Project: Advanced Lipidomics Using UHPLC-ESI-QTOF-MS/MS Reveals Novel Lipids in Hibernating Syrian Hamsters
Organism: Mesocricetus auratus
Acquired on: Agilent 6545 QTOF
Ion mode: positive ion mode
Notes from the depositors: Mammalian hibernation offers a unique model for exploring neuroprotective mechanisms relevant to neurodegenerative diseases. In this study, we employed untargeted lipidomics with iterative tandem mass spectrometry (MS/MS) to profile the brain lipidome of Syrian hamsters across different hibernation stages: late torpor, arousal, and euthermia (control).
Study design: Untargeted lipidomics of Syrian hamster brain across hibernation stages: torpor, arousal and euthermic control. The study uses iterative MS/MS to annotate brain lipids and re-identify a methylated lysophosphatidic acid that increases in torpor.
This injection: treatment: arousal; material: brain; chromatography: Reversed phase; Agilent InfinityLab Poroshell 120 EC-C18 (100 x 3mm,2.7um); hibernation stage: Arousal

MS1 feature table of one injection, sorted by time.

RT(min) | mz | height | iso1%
5.67 | 508.483 | 8.1e2 | -
5.67 | 440.409 | 7.5e2 | -
5.68 | 589.458 | 1.1e3 | -
5.68 | 603.508 | 6.8e2 | -
5.68 | 214.982 | 5.3e2 | -
5.70 | 447.346 | 3.7e3 | 37
5.70 | 345.232 | 5.6e2 | -
5.70 | 1494.828 | 5.4e2 | -
5.72 | 534.499 | 2.8e3 | 42
5.72 | 226.988 | 5.7e2 | -
5.72 | 354.948 | 5.3e2 | -
5.73 | 178.124 | 1.1e3 | -
5.73 | 476.446 | 7.9e2 | -
5.75 | 333.299 | 5.6e2 | -
5.77 | 485.431 | 3.5e3 | 31
5.77 | 726.588 | 1.6e3 | 48
5.77 | 427.380 | 1.4e3 | -
5.77 | 148.954 | 1.2e3 | -
5.77 | 748.568 | 7.3e2 | -
5.77 | 1111.052 | 6.8e2 | 81
5.77 | 110.084 | 6.3e2 | -
5.77 | 1133.037 | 6.3e2 | 84
5.78 | 1100.060 | 8.4e2 | 102
5.78 | 1122.044 | 7.6e2 | 120
5.78 | 1041.292 | 7.3e2 | 103
5.78 | 1144.527 | 5.2e2 | 77
5.80 | 469.364 | 1.3e3 | -
5.80 | 470.368 | 7.6e2 | -
5.80 | 131.006 | 5.8e2 | -
5.82 | 612.556 | 1.3e3 | 47
5.82 | 489.402 | 6.2e2 | -
5.82 | 461.361 | 5.5e2 | -
5.83 | 506.401 | 1.8e3 | -
5.83 | 425.338 | 9.9e2 | 40
5.83 | 884.536 | 6.1e2 | -
5.85 | 623.504 | 1.9e3 | -
5.85 | 657.234 | 1.3e3 | 34
5.85 | 1079.057 | 1.1e3 | 117
5.85 | 905.513 | 9.0e2 | 61
5.85 | 1112.031 | 8.5e2 | 108
5.85 | 1134.012 | 8.2e2 | 64
5.85 | 1090.048 | 6.8e2 | 117
5.87 | 562.567 | 1.0e3 | -
5.87 | 1101.040 | 1.0e3 | 115
5.87 | 1123.023 | 7.2e2 | 97
5.87 | 1134.512 | 5.5e2 | 96
5.88 | 252.123 | 6.9e2 | -
5.88 | 836.200 | 5.6e2 | -
5.88 | 138.091 | 5.4e2 | -
5.90 | 180.125 | 6.4e2 | -
5.90 | 152.144 | 6.2e2 | -
5.90 | 371.228 | 5.3e2 | -
5.92 | 340.357 | 1.0e3 | -
5.92 | 697.527 | 6.2e2 | -
5.93 | 675.543 | 4.7e3 | 45
5.97 | 366.373 | 1.1e3 | -
5.98 | 649.518 | 6.2e2 | -
6.02 | 1091.442 | 9.2e2 | 53
6.02 | 678.505 | 8.9e2 | 43
6.02 | 338.255 | 6.3e2 | -
6.03 | 903.496 | 3.6e3 | 51
6.03 | 817.498 | 1.8e3 | 35
6.03 | 876.559 | 1.5e3 | 58
6.03 | 795.516 | 1.2e3 | 59
6.03 | 839.481 | 9.6e2 | -
6.03 | 178.124 | 9.5e2 | -
6.03 | 945.484 | 5.7e2 | -
6.05 | 623.503 | 3.0e3 | 47
6.05 | 812.542 | 2.1e3 | 59
6.05 | 985.499 | 6.7e2 | 76
6.07 | 566.525 | 1.2e3 | 39
6.08 | 549.488 | 1.8e3 | 34
6.08 | 103.955 | 7.5e2 | -
6.08 | 656.226 | 6.2e2 | -
6.10 | 558.452 | 6.7e2 | -
6.10 | 477.310 | 5.8e2 | -
6.10 | 743.483 | 5.3e2 | -
6.12 | 1210.810 | 8.8e2 | 81
6.12 | 264.964 | 5.8e2 | -
6.12 | 400.346 | 5.7e2 | -
6.12 | 739.526 | 5.3e2 | -
6.13 | 516.426 | 1.9e3 | 41
6.13 | 1251.838 | 1.2e3 | 70
6.15 | 701.559 | 3.2e3 | 45
6.15 | 929.512 | 3.1e3 | 48
6.15 | 902.575 | 1.8e3 | 69
6.15 | 821.533 | 8.6e2 | 58
6.15 | 372.321 | 6.9e2 | -
6.15 | 1011.513 | 6.6e2 | -
6.15 | 1117.459 | 6.1e2 | -
6.16 | 649.518 | 2.1e3 | 57
6.16 | 838.558 | 1.8e3 | 54
6.16 | 843.514 | 1.4e3 | 42
6.16 | 367.269 | 8.7e2 | -
6.16 | 865.496 | 7.4e2 | -
6.16 | 151.120 | 5.3e2 | -
6.18 | 1546.882 | 3.7e3 | 95
6.18 | 395.305 | 1.7e3 | 21
6.18 | 409.321 | 1.4e3 | 40
6.18 | 704.523 | 1.3e3 | 43
6.18 | 566.429 | 7.8e2 | -
6.18 | 936.622 | 7.1e2 | -
6.18 | 773.944 | 6.1e2 | -
6.18 | 900.550 | 5.6e2 | -
6.18 | 607.460 | 5.2e2 | -
6.20 | 1568.864 | 4.2e3 | 79
6.20 | 557.450 | 2.2e3 | -
6.20 | 900.891 | 1.6e3 | 67
6.20 | 214.253 | 1.2e3 | -
6.20 | 1181.751 | 1.1e3 | 63
6.20 | 493.433 | 1.1e3 | -
6.20 | 1590.844 | 1.1e3 | 94
6.20 | 889.900 | 9.0e2 | 82
6.20 | 366.140 | 7.9e2 | -
6.20 | 806.919 | 7.4e2 | 116
6.20 | 427.387 | 6.0e2 | -
6.20 | 415.272 | 5.5e2 | -
6.20 | 866.906 | 5.2e2 | 78
6.21 | 575.503 | 2.3e3 | 32
6.21 | 423.337 | 1.0e3 | -
6.21 | 437.353 | 6.2e2 | -
6.21 | 154.141 | 6.2e2 | -
6.21 | 465.331 | 5.6e2 | -
6.23 | 884.543 | 3.6e3 | -
6.23 | 793.498 | 2.9e3 | 45
6.23 | 788.543 | 2.5e3 | 54
6.23 | 771.516 | 2.4e3 | 49
6.23 | 815.480 | 1.5e3 | 64
6.23 | 906.525 | 1.1e3 | -
6.23 | 829.569 | 7.4e2 | -
6.23 | 251.184 | 6.8e2 | -
6.23 | 769.500 | 6.5e2 | -
6.23 | 632.527 | 6.1e2 | -
6.25 | 830.494 | 1.7e3 | 45
6.25 | 852.475 | 7.7e2 | 54
6.25 | 928.507 | 6.3e2 | -
6.25 | 874.458 | 6.2e2 | 61
6.26 | 481.472 | 5.3e2 | -
6.28 | 126.127 | 7.1e2 | -
6.31 | 858.505 | 3.9e3 | 44
6.31 | 880.487 | 1.6e3 | 66
6.31 | 202.962 | 7.8e2 | -
6.33 | 605.455 | 4.0e3 | 37
6.33 | 856.510 | 2.3e3 | 53
6.33 | 564.429 | 2.1e3 | 52
6.33 | 641.545 | 5.5e2 | -
6.35 | 900.473 | 9.0e2 | -
6.35 | 754.538 | 6.7e2 | -
6.36 | 814.559 | 2.7e3 | 53
6.36 | 819.514 | 2.3e3 | 39
6.36 | 797.532 | 1.8e3 | 70
6.36 | 878.491 | 1.4e3 | 58
6.36 | 178.125 | 1.2e3 | -
6.36 | 569.383 | 1.1e3 | -
6.38 | 766.580 | 4.5e3 | 40
6.38 | 868.518 | 2.7e3 | 48
6.38 | 841.496 | 1.2e3 | 49
6.38 | 876.549 | 9.3e2 | 56
6.38 | 699.551 | 8.8e2 | 65
6.38 | 912.622 | 6.0e2 | -
6.40 | 950.516 | 8.3e2 | -
6.40 | 414.372 | 6.4e2 | -
6.40 | 149.100 | 6.3e2 | -
6.40 | 324.228 | 5.3e2 | -
6.41 | 933.508 | 5.6e2 | -
6.43 | 105.029 | 1.5e3 | -
6.43 | 186.912 | 5.5e2 | -
6.43 | 228.984 | 5.3e2 | -
6.45 | 721.584 | 2.6e3 | 46
6.45 | 806.492 | 1.1e3 | 42
6.45 | 103.956 | 9.0e2 | -
6.46 | 762.507 | 3.9e3 | 47
6.46 | 784.511 | 3.5e3 | 49
6.46 | 494.566 | 3.0e3 | 39
6.46 | 760.200 | 2.2e3 | -
6.46 | 761.201 | 1.8e3 | 71
6.46 | 801.227 | 1.1e3 | 49
6.46 | 828.475 | 6.0e2 | -
6.46 | 144.102 | 5.3e2 | -
6.48 | 752.521 | 5.8e2 | -
6.50 | 601.519 | 1.8e3 | 53
6.50 | 966.483 | 9.4e2 | 97
6.50 | 506.393 | 8.5e2 | -
6.50 | 795.514 | 7.0e2 | -
6.51 | 955.491 | 1.1e3 | 110
6.51 | 760.512 | 1.1e3 | -
6.51 | 977.473 | 8.1e2 | 85
6.51 | 689.556 | 7.5e2 | -
6.53 | 730.538 | 2.9e3 | 47
6.53 | 657.234 | 2.5e3 | 23
6.53 | 419.275 | 9.1e2 | -
6.53 | 1209.781 | 7.9e2 | 63
6.55 | 856.506 | 1.0e3 | -
6.55 | 1231.764 | 6.3e2 | 78
6.55 | 558.429 | 6.0e2 | -
6.58 | 810.526 | 3.5e3 | 54
6.58 | 613.519 | 7.9e2 | -
6.58 | 700.556 | 5.3e2 | -
6.60 | 739.523 | 4.3e3 | 55
6.60 | 698.498 | 1.0e3 | -
